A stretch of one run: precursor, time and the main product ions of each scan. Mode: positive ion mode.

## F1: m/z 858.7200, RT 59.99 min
strong (>30%): 184.019
medium (5-30%): 184.980 282.992 673.616 717.732 771.574 799.671 815.692 840.835
weak (<5%): 186.089 498.381 577.654 593.613 599.678 601.594 674.708 696.810 798.708 816.668 841.776

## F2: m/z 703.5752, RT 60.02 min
strong (>30%): 184.041
medium (5-30%): 364.364 365.316 685.619
weak (<5%): 339.268 340.351 605.621

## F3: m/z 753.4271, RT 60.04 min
strong (>30%): 361.385 379.383 392.301 393.307 735.680
medium (5-30%): 340.082 362.284 364.280 365.316 389.324 390.337 612.663 628.605 697.599 709.616 710.606 734.824 736.518
weak (<5%): 391.475 494.690 496.574 508.466 607.792 612.023 629.697 693.687 694.712 696.664

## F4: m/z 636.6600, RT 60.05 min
strong (>30%): 268.300 269.303 617.642 618.646
medium (5-30%): 97.101 268.264 270.306 286.310 287.313 367.376 636.660
weak (<5%): 95.086 98.104 109.101 111.117 250.253 288.316 350.349 366.373 368.386

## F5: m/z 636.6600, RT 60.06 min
strong (>30%): 617.710 618.698
medium (5-30%): 268.278 269.274 270.276 286.271 287.284 619.681
weak (<5%): 367.398 368.379 581.262

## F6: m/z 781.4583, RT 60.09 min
strong (>30%): 389.398 407.431
medium (5-30%): 339.975 656.685 657.678 721.545 764.362
weak (<5%): 184.015 392.271 420.359 722.542 762.920

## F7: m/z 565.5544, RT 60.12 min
strong (>30%): 253.202 297.260 309.280
medium (5-30%): 113.055 127.058 141.084 155.111 169.121 183.120 197.122 211.178 239.178 257.189 267.203 281.259 291.285 298.368 327.324 547.480 548.513
weak (<5%): 123.159 125.151 137.135 151.087 165.173 225.154 268.185 341.350

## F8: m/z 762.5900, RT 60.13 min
strong (>30%): 184.013
medium (5-30%): 185.007 185.992 577.561
weak (<5%): 621.646

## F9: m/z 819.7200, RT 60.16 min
strong (>30%): 184.006
medium (5-30%): 185.013 186.015 463.213 548.485 634.703 673.692 695.677 696.793 760.694 801.730
weak (<5%): 464.294 481.265 547.532 563.583 674.733 678.728 759.610 761.702 800.888 802.634

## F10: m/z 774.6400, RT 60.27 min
strong (>30%): 184.041
medium (5-30%): 390.289 633.654 731.570
weak (<5%): 185.060 756.680

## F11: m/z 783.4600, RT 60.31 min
strong (>30%): 389.434 391.425 407.430 408.443 409.446 723.561 724.557 766.486
medium (5-30%): 184.051 340.016 340.997 342.055 390.440 599.555 600.542 765.770
weak (<5%): 333.351 509.560 523.578 658.723 739.690 764.948

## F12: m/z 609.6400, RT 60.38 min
strong (>30%): 268.304 590.726 591.679
medium (5-30%): 269.300 286.297
weak (<5%): 287.288 340.366 341.373 592.793

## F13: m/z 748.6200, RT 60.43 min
strong (>30%): 184.020 364.282
medium (5-30%): 185.010 385.292 563.571 607.598 705.509 730.602
weak (<5%): 185.982 390.253 650.659 731.663

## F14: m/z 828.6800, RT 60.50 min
strong (>30%): 184.038 687.691
medium (5-30%): 629.641 666.769 769.610 810.768
weak (<5%): 504.420 571.623 572.598 573.577 575.480 576.491 588.548 627.607 643.650 645.613 741.576 768.931 770.725 793.581 811.700

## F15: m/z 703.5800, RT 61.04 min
strong (>30%): 183.994
medium (5-30%): 364.318 365.259 685.611
weak (<5%): 339.262 340.261 605.620

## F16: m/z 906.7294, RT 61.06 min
strong (>30%): 184.022 765.790 847.733 906.718
medium (5-30%): 283.310 287.041 594.545 605.576 607.708 633.701 635.752 646.555 650.594 723.754 770.690 782.691 819.563 821.683 824.729 846.849 848.624 871.688 888.824 889.894
weak (<5%): 576.648 620.682 622.606 806.895

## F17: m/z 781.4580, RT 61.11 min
strong (>30%): 389.422 407.423
medium (5-30%): 184.012 339.984 392.300 509.516 656.699 657.689 721.539 722.526 763.878 764.508
weak (<5%): 390.383 393.309 420.310 510.518 535.654 597.613 598.522 639.649 640.625 737.710 762.769

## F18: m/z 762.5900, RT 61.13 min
strong (>30%): 184.019
medium (5-30%): 185.004 186.036 577.564 621.667
weak (<5%): 745.655

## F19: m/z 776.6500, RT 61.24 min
strong (>30%): 183.998 392.264
medium (5-30%): 185.032 385.247 387.326 390.234 577.561 591.542 635.645 652.599 733.533 758.638 776.659
weak (<5%): 186.020 294.335 505.448 519.456 533.509 759.580

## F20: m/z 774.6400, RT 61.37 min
strong (>30%): 184.022
medium (5-30%): 390.265 633.621 731.561
weak (<5%): 184.988 385.268 589.663 756.659 757.678

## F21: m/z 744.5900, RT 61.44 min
strong (>30%): 183.988 603.589
medium (5-30%): 504.414 726.679
weak (<5%): 462.313 473.443 474.366 480.421 685.553

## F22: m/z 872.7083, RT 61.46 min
strong (>30%): 184.015
medium (5-30%): 575.630 599.586 601.688 813.645 854.850 855.812
weak (<5%): 184.909 549.589 573.590 577.629 590.595 608.648 615.667 616.634 687.749 757.638 771.596 837.784

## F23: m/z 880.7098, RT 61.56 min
strong (>30%): 184.009 580.506 581.512 604.588 605.589
medium (5-30%): 579.553 603.651 607.642 739.710 793.515 820.633 821.699 862.772 863.754
weak (<5%): 287.003 551.476 578.573 594.569 606.800 621.659 635.752 697.790 733.870 795.619

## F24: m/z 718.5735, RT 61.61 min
strong (>30%): 184.019 577.559
medium (5-30%): 700.716
weak (<5%): 184.827 478.438

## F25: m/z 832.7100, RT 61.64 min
strong (>30%): 184.025 691.731
medium (5-30%): 185.004 561.535 575.533 690.751 706.537 745.556 773.635 814.808
weak (<5%): 186.108 281.130 533.500 535.588 547.529 573.593 576.496 577.516 647.649 649.591 689.751 692.550 705.586 774.629 813.897 815.729

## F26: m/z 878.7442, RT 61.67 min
strong (>30%): 579.506 603.568
medium (5-30%): 819.696 861.792
weak (<5%): 467.439 604.266 861.129

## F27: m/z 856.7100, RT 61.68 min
strong (>30%): 184.031 575.471 601.510
medium (5-30%): 281.146 579.567 580.567 581.583 599.563 715.717 769.527 796.751 797.631
weak (<5%): 556.560 573.584 577.597 578.672 582.581 583.665 592.567 600.827 770.613 798.626 838.110 838.852 839.750

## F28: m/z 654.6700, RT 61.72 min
strong (>30%): 268.300 269.303 635.651 636.656
medium (5-30%): 266.284 267.288 270.306 283.263 284.295 285.298 297.279 368.389 369.392 370.394
weak (<5%): 95.086 97.101 109.101 111.117 269.245 286.300 302.305 303.308 311.294 384.384 385.387 618.646

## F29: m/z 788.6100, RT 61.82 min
strong (>30%): 184.039 603.597
medium (5-30%): 647.675
weak (<5%): 185.023 729.531 745.618 770.685 771.693

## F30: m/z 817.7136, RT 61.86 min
strong (>30%): 183.990
medium (5-30%): 758.582 799.756
weak (<5%): 184.960 632.580 676.702 759.574

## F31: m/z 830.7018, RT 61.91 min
strong (>30%): 184.052 689.744
medium (5-30%): 575.496
weak (<5%): 184.870 281.193 573.666 771.607

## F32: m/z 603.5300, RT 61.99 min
strong (>30%): 265.222 341.333
medium (5-30%): 135.024 149.113 247.251 263.231 267.261 319.307 321.326 333.153 339.349 529.602 547.591 585.593 586.590
weak (<5%): 163.179 165.130 191.191 245.210 253.318 266.296 291.289 305.204 313.367 347.344 367.391 445.267 467.262

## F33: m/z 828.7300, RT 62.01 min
strong (>30%): 552.534 553.531 554.476 555.480
medium (5-30%): 184.005 551.575 629.622 687.692 768.629 769.576 810.910 811.725
weak (<5%): 509.510 523.502 526.498 527.520 573.471 576.498 643.667 645.604 741.478 770.561 809.945

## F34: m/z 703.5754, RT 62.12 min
strong (>30%): 184.007
medium (5-30%): 364.242 365.254 685.636
weak (<5%): 184.799 339.276 340.260 605.550

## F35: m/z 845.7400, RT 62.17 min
strong (>30%): 184.027 704.750 827.744
medium (5-30%): 184.984 186.039 459.285 461.269 505.282 507.269 589.525 660.709 703.786 705.578 719.574 731.632 786.618 787.593 826.754 828.666
weak (<5%): 236.002 548.503 574.608 585.580 593.449 720.649 721.683 730.429 837.767

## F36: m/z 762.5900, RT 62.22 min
strong (>30%): 184.017 577.587
medium (5-30%): 185.019 186.040 621.635
weak (<5%): 495.510 519.523 744.566 745.784

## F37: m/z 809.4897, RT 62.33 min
strong (>30%): 417.472 435.453
medium (5-30%): 184.025 340.001 537.537 538.591 749.597 750.611 791.456 792.474
weak (<5%): 523.615 535.508 536.602 549.534 625.559 626.672 684.723

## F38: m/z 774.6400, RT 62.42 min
strong (>30%): 184.009
medium (5-30%): 390.253 633.616 731.578 756.536
weak (<5%): 385.299 589.554 732.607 757.569

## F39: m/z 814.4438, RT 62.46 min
strong (>30%): 184.000 392.277 476.377 629.579 796.730 797.682
medium (5-30%): 207.947 339.290 364.197 390.333 395.410 420.363 423.427 448.361 451.403 467.428 474.437 493.478 541.478 547.531 606.650 625.548 628.606 673.710 726.560 754.616 755.545 795.770

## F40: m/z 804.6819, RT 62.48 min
strong (>30%): 184.033
medium (5-30%): 533.498 547.540 605.612 663.697 745.538
weak (<5%): 184.906 420.367 507.499 519.526 561.521 566.566 619.695 621.564 786.692 787.680

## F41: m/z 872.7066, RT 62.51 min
strong (>30%): 184.017
medium (5-30%): 575.657 599.695 601.632 687.640 771.707 813.565 854.685 855.747
weak (<5%): 184.891 549.573 573.566 590.548 608.577 615.592 616.615 710.765 757.686 785.502 790.669 837.497

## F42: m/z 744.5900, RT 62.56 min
strong (>30%): 184.012 603.580
medium (5-30%): 474.339 504.339 726.748
weak (<5%): 461.280 462.350 473.397 480.454 685.580 701.477 727.683

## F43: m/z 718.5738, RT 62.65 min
strong (>30%): 184.013 577.567
medium (5-30%): 700.638
weak (<5%): 184.896 478.295

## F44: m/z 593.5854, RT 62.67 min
strong (>30%): 281.298 309.300 327.349 337.315 575.585 585.066 593.590
medium (5-30%): 127.136 141.127 151.197 155.171 165.179 169.186 183.197 185.102 197.247 211.210 225.277 239.245 253.218 297.263 310.330 341.024 353.279 365.389 481.478 504.736 576.568

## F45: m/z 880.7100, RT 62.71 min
strong (>30%): 184.012 579.565 581.540 607.633 621.565 793.542 821.738 862.961 863.751
medium (5-30%): 283.186 287.012 551.407 577.589 578.583 580.519 593.797 599.604 603.603 604.672 605.588 606.666 625.565 635.692 739.744 794.643 795.702 820.739 837.672

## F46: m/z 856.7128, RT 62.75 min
strong (>30%): 184.010
medium (5-30%): 715.696 769.546 770.510 796.693 797.700
weak (<5%): 184.911 572.134 573.559 592.542 599.561 601.591 673.659 798.584 837.936 838.919 839.733

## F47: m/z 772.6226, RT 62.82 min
strong (>30%): 184.023
medium (5-30%): 600.574 631.630 729.520 754.715
weak (<5%): 184.918 195.041 433.249 434.241 459.309 460.346 504.501 578.530 713.530 755.660

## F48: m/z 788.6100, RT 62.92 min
strong (>30%): 184.003 603.536
medium (5-30%): 476.379 647.653 729.457
weak (<5%): 185.003 770.651 771.709

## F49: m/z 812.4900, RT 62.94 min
strong (>30%): 627.581
medium (5-30%): 184.030 207.954 436.457 437.401 438.492 538.613 539.624 552.595 605.567 628.778 631.699 649.694 725.605 752.603 753.623 794.806 795.629
weak (<5%): 184.968 419.488 435.444 474.452 525.409 537.592 632.680 714.643 751.535 777.692

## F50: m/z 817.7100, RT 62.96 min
strong (>30%): 184.035
medium (5-30%): 546.501 632.628 676.715 703.520 758.626 759.695 799.781 800.741
weak (<5%): 185.025 236.037 461.307 463.334 505.283 520.524 574.526 634.697 691.619 774.703 801.779

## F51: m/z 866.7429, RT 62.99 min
strong (>30%): 565.506 579.603 591.549 807.687 849.803
medium (5-30%): 547.512 551.601 567.475 581.514 593.554 595.570 607.515 621.577 661.466 686.818 781.638 782.635 784.596 806.710 848.574
weak (<5%): 495.369 509.288 511.184 549.478 553.510 623.496 683.654 808.547

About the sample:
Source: Homo sapiens
MS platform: LTQ Orbitrap Velos
Preparation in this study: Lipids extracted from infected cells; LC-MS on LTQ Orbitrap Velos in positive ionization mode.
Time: 12 h post-infection
Strain: 2B4
Method: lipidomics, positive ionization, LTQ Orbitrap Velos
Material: cells
Dose: MOI 5
Treatment: mock infection
Project: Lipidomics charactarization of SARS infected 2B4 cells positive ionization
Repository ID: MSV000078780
